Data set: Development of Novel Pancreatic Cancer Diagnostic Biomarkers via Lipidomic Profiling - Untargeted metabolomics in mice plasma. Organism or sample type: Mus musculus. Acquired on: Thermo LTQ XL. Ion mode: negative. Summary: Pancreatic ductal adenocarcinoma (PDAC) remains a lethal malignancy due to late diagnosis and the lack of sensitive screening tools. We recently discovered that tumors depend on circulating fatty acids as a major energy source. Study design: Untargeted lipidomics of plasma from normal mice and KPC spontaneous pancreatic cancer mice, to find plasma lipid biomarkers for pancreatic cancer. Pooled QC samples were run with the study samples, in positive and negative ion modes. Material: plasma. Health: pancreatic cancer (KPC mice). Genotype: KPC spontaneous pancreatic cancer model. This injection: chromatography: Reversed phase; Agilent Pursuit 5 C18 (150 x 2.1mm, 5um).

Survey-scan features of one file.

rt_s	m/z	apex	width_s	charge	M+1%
832	115.4	2.5e4	5	-	-
834	173.1	2.4e4	8	-	-
834	175.0	2.0e4	17	-	-
837	313.3	2.8e4	31	-	-
847	229.2	2.8e4	91	-	-
847	243.2	2.8e4	136	-	-
847	271.2	2.7e4	119	-	-
848	627.6	1.4e5	18	1	45
848	285.2	3.2e4	252	-	-
857	313.3	2.2e4	8	-	-
861	173.1	2.5e4	5	-	-
870	257.2	2.9e4	244	-	-
870	173.1	2.6e4	5	-	-
870	229.2	2.5e4	66	-	-
870	452.9	2.4e4	7	-	-
879	299.3	3.0e4	152	-	-
887	313.3	2.5e4	32	-	-
890	173.1	2.7e4	15	-	-
902	313.3	2.1e4	13	-	-
903	271.2	2.4e4	10	-	-
923	243.2	2.3e4	10	-	-
923	313.3	2.2e4	6	-	-
923	271.2	2.2e4	18	-	-
926	173.1	2.2e4	13	-	-
936	229.2	2.0e4	8	-	-
939	243.0	2.4e4	39	-	-
946	271.2	2.4e4	14	-	-
946	243.2	2.3e4	18	-	-
947	299.3	2.5e4	18	-	-
959	299.3	2.9e4	35	-	-
959	271.2	2.4e4	8	-	-
972	173.1	2.4e4	11	-	-
974	243.1	2.0e4	11	-	-
975	271.2	2.1e4	13	-	-
984	229.2	2.3e4	66	-	-
985	173.1	2.3e4	6	-	-
985	452.9	2.3e4	7	-	-
986	243.0	2.3e4	32	-	-
1001	115.3	2.9e4	12	-	-
1001	173.1	2.7e4	8	-	-
1001	452.9	2.4e4	9	-	-
1005	299.3	2.3e4	26	-	-
1010	243.1	2.0e4	13	-	-
1031	139.0	1.2e5	33	-	-
1031	97.0	3.7e4	27	-	-
1036	219.0	3.3e4	13	-	-
1050	238.9	8.2e4	44	-	-
1050	159.0	8.1e4	5	-	-
1053	129.0	1.1e5	16	-	-
1053	249.0	1.1e6	17	-	-
1053	316.9	6.7e5	17	-	-
1053	181.0	5.9e5	16	-	-
1053	155.0	3.6e5	13	-	-
1053	384.9	2.7e5	16	-	-
1053	452.9	9.4e4	11	-	-
1054	113.0	1.8e6	17	-	-
1058	295.0	1.1e5	12	-	-
1058	242.9	4.3e5	19	-	-
1058	159.0	3.6e5	7	-	-
1058	227.0	2.3e5	14	-	-
1058	310.9	1.9e5	14	-	-
1058	378.9	1.3e5	12	-	-
1058	103.0	8.2e4	49	-	-
1058	269.0	6.9e4	5	-	-
1064	175.0	1.4e6	17	-	-
1064	159.0	4.6e5	8	1	13
1064	304.9	3.7e5	7	-	-
1064	161.0	2.7e5	11	-	-
1064	189.0	2.7e5	12	-	-
1064	288.9	2.5e5	7	-	-
1064	262.9	1.1e5	7	-	-
1064	145.0	8.0e4	5	-	-
1064	173.0	7.7e4	7	-	-
1064	139.0	6.2e4	38	-	-
1064	278.9	5.5e4	4	-	-
1065	164.9	1.2e5	17	-	-
1065	147.0	6.3e4	11	-	-
1071	130.0	4.0e4	92	-	-
1110	147.0	2.7e4	29	-	-
1111	254.9	3.2e4	11	-	-
1149	378.9	2.8e4	4	-	-
1160	219.0	2.8e4	20	-	-
1171	219.0	3.0e4	17	-	-
1176	130.0	2.8e4	9	-	-
1183	378.9	3.3e4	20	-	-
